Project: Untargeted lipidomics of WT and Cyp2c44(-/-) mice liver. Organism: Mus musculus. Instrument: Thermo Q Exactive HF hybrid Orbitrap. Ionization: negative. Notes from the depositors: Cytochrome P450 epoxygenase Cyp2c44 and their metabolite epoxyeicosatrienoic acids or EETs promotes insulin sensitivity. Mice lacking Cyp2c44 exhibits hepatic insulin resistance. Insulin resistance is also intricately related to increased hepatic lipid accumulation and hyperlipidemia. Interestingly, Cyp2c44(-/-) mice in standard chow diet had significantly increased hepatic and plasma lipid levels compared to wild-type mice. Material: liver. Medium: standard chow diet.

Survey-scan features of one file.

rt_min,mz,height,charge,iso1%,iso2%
9.37,1543.9660,5.9e5,1,83,-
9.37,829.8029,4.8e5,1,66,-
9.37,215.1808,4.4e5,-,-,-
9.37,728.6416,2.3e5,-,-,-
9.39,214.9238,9.2e5,-,-,-
9.39,724.6458,7.8e5,-,-,-
9.39,215.1744,4.8e5,-,-,-
9.39,859.2189,3.5e5,-,-,-
9.39,300.9611,2.6e5,-,-,-
9.39,1009.7484,2.5e5,-,-,-
9.39,986.7592,1.7e5,-,-,-
9.39,876.6832,1.2e5,-,-,-
9.39,277.2176,1.1e5,-,-,-
9.41,697.1683,1.4e6,-,-,-
9.41,692.2808,1.1e6,-,-,-
9.41,709.6096,1.0e6,-,-,-
9.41,698.1808,6.9e5,-,-,-
9.41,831.8195,4.9e5,1,56,-
9.41,718.6367,3.7e5,-,-,-
9.41,300.9679,3.0e5,-,-,-
9.41,736.6458,2.6e5,-,-,-
9.41,722.6313,1.6e5,-,-,-
9.41,947.9030,1.2e5,-,-,-
9.43,1481.2990,1.2e6,1,88,-
9.43,670.5813,9.7e5,1,41,-
9.43,887.8440,5.2e5,1,86,-
9.43,231.9317,2.0e5,-,-,-
9.43,902.8598,1.8e5,-,-,-
9.43,214.9691,1.6e5,-,-,-
9.43,241.1084,1.1e5,-,-,-
9.45,1469.9502,1.5e6,1,99,-
9.45,1004.7702,1.3e6,1,65,-
9.45,1030.7848,1.2e6,1,58,24
9.45,1419.9356,1.2e6,1,80,-
9.45,1495.3156,2.6e5,-,-,-
9.45,1443.9352,2.4e5,1,95,-
9.45,1393.9205,2.0e5,1,108,-
9.45,315.1458,1.0e5,-,-,-
9.47,916.7025,1.2e6,1,55,-
9.47,803.7870,1.1e6,-,-,-
